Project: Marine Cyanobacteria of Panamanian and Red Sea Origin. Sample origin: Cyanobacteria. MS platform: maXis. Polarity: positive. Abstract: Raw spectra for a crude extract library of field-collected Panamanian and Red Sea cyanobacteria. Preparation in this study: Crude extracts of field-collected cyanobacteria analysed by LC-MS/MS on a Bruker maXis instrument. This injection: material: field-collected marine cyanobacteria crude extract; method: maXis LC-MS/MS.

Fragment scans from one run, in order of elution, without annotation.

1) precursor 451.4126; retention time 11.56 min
174.0909; 4 | 175.1448; 3 | 183.1044; 6 | 253.1603; 5
365.9261; 5 | 405.3355; 5 | 419.3364; 4 | 449.2978; 5
449.3459; 4 | 449.3967; 5 | 451.4119; 100

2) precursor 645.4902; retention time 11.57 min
123.1165; 11 | 150.1360; 9 | 234.1616; 8 | 235.1336; 8
263.1253; 8 | 271.1537; 7 | 281.1374; 14 | 296.2971; 8
312.3277; 43 | 334.3044; 10 | 334.3430; 10 | 433.6868; 8
550.5137; 12 | 609.8953; 8 | 628.5025; 8 | 634.8606; 8
638.1169; 8 | 642.5482; 9 | 643.2874; 18 | 643.4380; 32
643.5397; 15 | 645.4919; 100

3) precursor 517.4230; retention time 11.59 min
149.1360; 5 | 151.1489; 4 | 233.1245; 4 | 282.0486; 3
283.0986; 3 | 324.2809; 4 | 416.0300; 3 | 417.0462; 5
419.3075; 4 | 452.4228; 5 | 485.4391; 3 | 503.3052; 3
503.4591; 3 | 514.4151; 10 | 514.4747; 4 | 515.3490; 4
515.3839; 10 | 515.4187; 10 | 517.4227; 100

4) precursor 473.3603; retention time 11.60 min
96.0106; 4 | 135.1158; 4 | 225.1353; 5 | 312.3226; 4
373.8125; 4 | 470.3878; 5 | 471.2639; 3 | 471.3354; 7
471.4722; 3 | 473.3592; 100

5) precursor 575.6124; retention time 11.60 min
96.0846; 28 | 97.1003; 31 | 111.1129; 42 | 125.1287; 31
138.1402; 27 | 167.1794; 32 | 169.1989; 29 | 193.1205; 36
193.1983; 29 | 195.0618; 30 | 209.2318; 49 | 283.2667; 32
467.2665; 30 | 557.6017; 88 | 558.6066; 38 | 572.3853; 50
572.4501; 100 | 572.5256; 36 | 573.4069; 36 | 573.4895; 60
573.5353; 40 | 575.6088; 81

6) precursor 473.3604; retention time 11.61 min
99.0152; 5 | 165.0870; 11 | 305.1316; 4 | 308.2971; 3
470.3903; 10 | 471.3355; 6 | 471.3735; 6 | 473.3602; 100

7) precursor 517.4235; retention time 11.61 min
135.1194; 4 | 173.1382; 5 | 185.1137; 4 | 223.0706; 5
281.0490; 4 | 451.4154; 3 | 514.3584; 4 | 514.4178; 34
515.3680; 7 | 515.4197; 22 | 517.4232; 100

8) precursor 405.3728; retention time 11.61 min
119.0856; 6 | 121.1001; 6 | 122.1170; 7 | 123.1134; 8
131.0927; 6 | 137.0949; 6 | 145.0999; 12 | 147.1109; 7
149.0227; 10 | 157.1013; 10 | 175.1496; 8 | 177.1614; 10
187.1476; 10 | 189.1600; 6 | 195.1174; 8 | 201.1664; 7
211.1490; 6 | 237.1856; 10 | 238.1935; 7 | 262.1622; 6
403.3002; 19 | 405.3716; 100

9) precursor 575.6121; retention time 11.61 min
109.1011; 24 | 125.1309; 23 | 151.1514; 43 | 155.1789; 26
165.1632; 31 | 179.1813; 33 | 181.1944; 22 | 291.3051; 34
325.2785; 21 | 341.3023; 23 | 361.3822; 29 | 426.4057; 23
465.2451; 26 | 557.6019; 100 | 558.6071; 51 | 572.3671; 27
572.4473; 37 | 572.5106; 77 | 573.4172; 75 | 573.4482; 83
573.5207; 39 | 575.6131; 55

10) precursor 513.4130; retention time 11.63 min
122.1042; 1 | 336.1451; 1 | 465.3681; 1 | 477.4362; 1
479.8662; 2 | 495.4151; 1 | 510.3787; 1 | 510.4937; 3
511.2590; 1 | 511.3604; 17 | 511.4175; 1 | 511.5038; 5
511.8227; 1 | 513.4136; 100

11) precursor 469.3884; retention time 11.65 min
161.1362; 3 | 193.1229; 4 | 193.1933; 2 | 313.2623; 2
361.3103; 3 | 427.2892; 5 | 451.3928; 2 | 452.3879; 2
467.2681; 2 | 467.4303; 4 | 469.3870; 100

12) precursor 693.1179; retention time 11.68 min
225.0392; 4 | 346.9724; 5 | 352.2862; 5 | 435.2354; 4
481.4850; 4 | 506.0880; 6 | 632.4615; 8 | 639.0987; 9
655.1105; 7 | 657.1299; 4 | 678.6043; 4 | 688.3508; 4
689.5270; 6 | 689.5690; 4 | 690.4153; 4 | 690.4734; 4
690.5161; 9 | 690.8839; 5 | 691.4543; 13 | 691.5226; 4
691.5928; 16 | 693.1157; 100
